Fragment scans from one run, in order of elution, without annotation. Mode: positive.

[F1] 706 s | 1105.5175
**high, over 40%** 1105.515
**mid, 10 to 40%** 70.065,527.292,603.322,865.441,227.103,501.250,344.177,360.209,359.206,72.081,252.139,379.180,391.177,262.154,501.281,604.326
**low, up to 10%** 527.221,120.083,135.068,997.492,229.154,230.112,602.311,656.320,756.378,71.069,502.257,299.124,333.153,826.414,413.221,866.456,162.054,346.185,528.311

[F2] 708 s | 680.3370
**high, over 40%** 214.061
**mid, 10 to 40%** 327.145,70.064,211.143,355.140,232.068,116.070,157.063,309.138,215.064,328.149,183.151,242.056,326.207
**low, up to 10%** 229.152,371.159,216.079,565.188,293.130,589.184,221.094,348.010,260.072,379.186,211.169,662.325,160.033,62.982,166.105,82.070,544.676,656.779,105.068,146.094,260.087,633.781

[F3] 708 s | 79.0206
**high, over 40%** 63.997,79.020
**mid, 10 to 40%** 61.010,62.017
**low, up to 10%** 48.974,46.994,62.989,60.482,58.987,65.001,64.968,69.486

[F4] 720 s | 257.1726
**high, over 40%** 257.172
**mid, 10 to 40%** 89.059,56.057,128.062,130.089,133.101,144.042,198.929,79.019,155.062,53.039
**low, up to 10%** 105.037,106.068,184.110,135.117,168.066,82.945,159.069,222.153,241.087,193.121,145.072,185.085,223.131,166.062,208.923,136.072,182.094

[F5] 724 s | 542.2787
**high, over 40%** 70.065
**mid, 10 to 40%** 136.078,127.085,183.151,213.088
**low, up to 10%** 155.083,72.080,437.213,120.080,420.220,437.713,312.156,217.131,437.178,167.080,320.191,538.568,64.010,71.061,183.078,297.171,337.223,156.949,91.067,163.112,124.111,362.653,423.714,401.210,137.081,359.202,82.064,203.066,532.258,89.061,93.073

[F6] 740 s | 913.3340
**high, over 40%** 468.167,369.062
**mid, 10 to 40%** 469.170
**low, up to 10%** 343.084,370.066,470.166,371.064,490.148,149.068,758.807,139.047,911.410,84.044

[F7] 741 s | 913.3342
**high, over 40%** 468.167,369.062
**mid, 10 to 40%** 469.170,343.084
**low, up to 10%** 370.065,344.088,470.171,371.064,359.047,321.101

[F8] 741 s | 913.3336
**high, over 40%** 468.167,369.062
**mid, 10 to 40%** 469.170,343.084
**low, up to 10%** 370.066,470.168,344.087,911.420,371.060,103.053

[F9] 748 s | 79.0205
**high, over 40%** 63.997,79.021
**mid, 10 to 40%** 61.010,62.018
**low, up to 10%** 46.993,62.989,48.973,77.038,72.991,52.017,69.487,70.979,58.464,60.972

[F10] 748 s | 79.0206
**high, over 40%** 63.997,79.021
**mid, 10 to 40%** 61.011,46.993
**low, up to 10%** 62.989,62.018,60.481,47.966,64.999,61.992

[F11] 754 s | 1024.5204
**high, over 40%** 70.065
**mid, 10 to 40%** 652.369,539.284,392.217,217.134,583.323,295.166,245.109
**low, up to 10%** 72.079,653.374,511.288,584.333,296.170,126.058,181.097,170.117,80.947,198.111,201.092,120.080,128.061,168.119,782.376,886.934,403.199,457.177,626.375,201.121,356.930,316.189,669.398,620.810,89.069,624.382,208.108,234.997

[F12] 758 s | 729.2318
**high, over 40%** 499.142,275.066,500.143,518.151
**mid, 10 to 40%** 70.980,517.154,223.043,56.965,221.029,269.048,185.094,241.052,239.044,193.034,121.037,269.063,194.036,499.651
**low, up to 10%** 671.873,614.334,303.953,147.075,152.072,70.066,514.149,206.033,499.686,283.147,545.753,562.074,121.013,595.234,88.990,259.059,242.059,392.124

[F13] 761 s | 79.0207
**high, over 40%** 63.997
**mid, 10 to 40%** 79.021,61.011
**low, up to 10%** 48.973,45.974,50.014,64.967,46.993,62.017,64.565

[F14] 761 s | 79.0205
**high, over 40%** 63.997
**mid, 10 to 40%** 79.021,61.010,46.994
**low, up to 10%** 62.019,63.973,62.990,65.000,48.973,67.401,48.961,64.389

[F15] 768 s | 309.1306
**high, over 40%** 309.131
**mid, 10 to 40%** 139.084,136.976,134.106,179.067,191.070,234.106,224.030,251.078,291.277,193.097
**low, up to 10%** 85.953,104.052,143.086,146.065,99.085,230.116,70.065,285.189,163.968,164.923,140.890

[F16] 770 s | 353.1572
**high, over 40%** 353.156
**mid, 10 to 40%** 61.010,115.093,307.115,90.063,159.077
**low, up to 10%** 90.976,131.049,245.114,129.062,70.065,281.195

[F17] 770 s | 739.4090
**high, over 40%** 229.155,70.065,160.049,188.046
**mid, 10 to 40%** 301.134,273.136,211.151,61.009,303.109,232.160
**low, up to 10%** 189.048,130.063,183.152,398.189,690.872,244.123,553.292,161.052,170.974,180.068,265.107,274.137,212.035,440.295,525.695,229.093,342.240,144.927,351.168,496.559,609.252,666.758,178.064,587.812,638.352,660.283

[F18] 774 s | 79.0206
**high, over 40%** 63.997,79.021
**mid, 10 to 40%** 46.994,61.010
**low, up to 10%** 62.989,48.974,69.485,60.481,68.448,65.479

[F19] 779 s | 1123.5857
**high, over 40%** 70.064,295.167,652.370
**mid, 10 to 40%** 539.285,583.332,653.365,780.437,344.180,101.070,584.322,654.371,217.134,199.112,71.069,69.070,83.060,168.114,540.290,982.039,231.114,227.106,330.216,928.951,171.111,131.116,487.275,511.299,625.128,889.726,1102.990,342.181,473.252
**low, up to 10%** 198.110,228.107,948.162,207.112

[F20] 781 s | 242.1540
**high, over 40%** 242.154,184.075
**mid, 10 to 40%** 185.082,159.068
**low, up to 10%** 172.076,156.082,129.071,186.090,168.081,170.060,167.071,166.066,183.068,154.065,155.073,145.053,198.090,130.065,158.063,105.034,173.080,199.094,120.044,90.047,116.050,201.112,93.058,128.067,78.996,144.044,106.037,124.870,151.988,77.038,148.985,144.078

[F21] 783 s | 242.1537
**high, over 40%** 242.154
**mid, 10 to 40%** 184.076,185.083
**low, up to 10%** 159.068,168.081,156.080,172.075,183.068,167.073,186.092,166.065,170.060,145.052,130.065,169.085,198.090,158.060,154.065,173.081,155.074,160.075,105.036,144.045,128.063,120.043,128.050,129.070

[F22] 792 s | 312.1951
**high, over 40%** 312.196,159.069,184.077
**mid, 10 to 40%** 198.092,185.078,183.069,172.075,168.083,167.073,196.077,155.070,208.076,55.052,130.066
**low, up to 10%** 85.099,121.049,120.045,295.189,154.066,199.101,205.096,228.100,95.059,129.068,145.054,210.093,200.103,158.062,223.094,95.049,198.077,209.087,116.057,182.060,170.063,101.002

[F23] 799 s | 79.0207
**high, over 40%** 63.997
**mid, 10 to 40%** 79.021,46.993
**low, up to 10%** 62.017,65.069,45.987,64.596

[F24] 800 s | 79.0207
**high, over 40%** 63.997,79.021
**mid, 10 to 40%** 61.010
**low, up to 10%** 45.986,62.018,46.994,48.974,62.989,64.969,60.972,50.971,64.021,55.934,64.234

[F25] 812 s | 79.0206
**high, over 40%** 63.997,79.021
**mid, 10 to 40%** 61.010
**low, up to 10%** 48.973,62.019,46.995,47.965,62.988,45.987,67.991,64.996,64.970

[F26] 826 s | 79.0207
**high, over 40%** 63.997
**mid, 10 to 40%** 79.021,61.010,62.990
**low, up to 10%** 46.994,62.019,65.478,69.486,74.990,77.000,59.976,64.969,60.480,45.986,64.975

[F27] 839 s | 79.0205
**high, over 40%** 63.997,79.021
**mid, 10 to 40%** 61.010
**low, up to 10%** 46.994,62.989,48.974,62.018,59.976,72.991,64.767,64.756

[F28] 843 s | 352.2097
**high, over 40%** 352.213
**mid, 10 to 40%** 61.010,311.320,312.169,94.025,277.164,158.064,291.218,74.929,105.067
**low, up to 10%** 158.964,194.116,210.127,133.090,278.145,250.898,247.127,111.062,282.057,189.139,74.952,239.096,154.941

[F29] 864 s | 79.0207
**high, over 40%** 63.997,79.021
**mid, 10 to 40%** 61.010,46.994,62.017
**low, up to 10%** 63.000,60.479,62.988

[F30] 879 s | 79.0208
**high, over 40%** 63.997,79.021
**mid, 10 to 40%** 61.010,62.017
**low, up to 10%** 65.479,62.989,64.996,67.993,64.970,46.993,59.958,76.997,48.972,64.766

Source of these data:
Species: Pseudomonas aeruginosa
MS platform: timsTOF Pro
Sample: medium: LB medium; material: bacterial cell pellet; extract: methanol; time: grown to OD600 about 2; strain: isolate ESP046; method: reversed-phase C18 LC-MS, ESI positive, timsTOF Pro
Study: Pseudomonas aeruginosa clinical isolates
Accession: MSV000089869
